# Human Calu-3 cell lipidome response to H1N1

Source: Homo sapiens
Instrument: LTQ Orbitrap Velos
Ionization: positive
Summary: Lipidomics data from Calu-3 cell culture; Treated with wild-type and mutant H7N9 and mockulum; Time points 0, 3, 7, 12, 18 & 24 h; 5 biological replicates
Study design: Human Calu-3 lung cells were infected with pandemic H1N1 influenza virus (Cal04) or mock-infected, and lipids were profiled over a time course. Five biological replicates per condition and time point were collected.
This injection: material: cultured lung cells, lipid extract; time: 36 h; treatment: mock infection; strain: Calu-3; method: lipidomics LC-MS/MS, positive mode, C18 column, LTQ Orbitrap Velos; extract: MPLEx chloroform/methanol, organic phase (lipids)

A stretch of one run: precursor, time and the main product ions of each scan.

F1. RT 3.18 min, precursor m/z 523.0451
"476.0164","80"
"463.1401","77"
"462.3654","55"
"458.0671","44"
"442.0156","71"
"440.9608","999"
"440.0928","139"
"393.9739","61"
"386.1270","42"
"380.8859","68"
"369.9896","41"
"358.8201","298"
"347.0630","58"
"340.0198","330"

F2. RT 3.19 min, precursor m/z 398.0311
"283.9937","119"
"281.0948","100"
"280.0916","82"
"271.0480","594"
"267.9826","230"
"258.9875","69"
"229.9946","60"
"218.0015","65"
"201.9892","85"
"201.9729","67"
"176.0658","126"
"162.0500","999"
"160.0344","947"
"134.0189","163"

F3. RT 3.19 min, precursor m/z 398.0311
"354.0325","192"
"337.9825","999"
"337.1034","55"
"316.0649","295"
"286.9821","81"
"284.0262","67"
"281.1104","68"
"280.0645","50"
"271.0500","225"
"267.9999","45"
"234.0035","80"

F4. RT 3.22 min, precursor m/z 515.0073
"268.9982","496"
"186.9951","999"
"104.9923","373"

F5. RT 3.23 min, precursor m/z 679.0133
"635.0851","84"
"634.4104","52"
"619.1002","185"
"603.1272","61"
"597.0011","458"
"580.9521","347"
"558.0718","51"
"531.0053","63"
"515.0032","999"

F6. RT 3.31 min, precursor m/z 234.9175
"136.9403","999"

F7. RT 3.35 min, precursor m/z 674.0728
"369.0057","271"
"324.0075","104"
"323.0194","953"
"322.9857","101"
"305.9733","118"
"295.0226","118"
"279.0277","167"
"277.0121","999"
"251.0328","95"
"249.0168","120"
"222.9358","226"
"219.9776","124"
"192.9668","80"
"162.9928","105"

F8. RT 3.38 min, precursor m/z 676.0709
"370.9692","999"
"370.0883","68"
"368.9823","133"
"325.9668","47"
"324.9975","121"

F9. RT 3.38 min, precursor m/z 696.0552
"422.9591","67"
"390.9869","999"
"346.9973","94"
"345.9890","76"
"344.9743","54"
"303.0071","57"
"284.0675","143"
"270.0272","51"
"269.0193","60"
"267.0410","72"
"257.9671","51"
"257.0194","65"
"244.9176","364"
"230.9623","69"

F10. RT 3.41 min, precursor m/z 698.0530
"424.9566","73"
"392.9853","999"
"390.9875","112"
"348.9956","98"
"347.9871","67"
"347.0046","58"
"305.0054","53"
"287.9793","49"
"284.0676","148"
"267.0408","75"
"259.0177","58"
"246.9156","298"
"244.9177","52"
"232.9603","67"

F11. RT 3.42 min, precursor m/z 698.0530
"425.0057","49"
"392.9424","999"
"392.0348","120"
"390.9532","175"

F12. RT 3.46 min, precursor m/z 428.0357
"369.0834","132"
"348.0732","426"
"232.0882","57"
"135.9949","999"
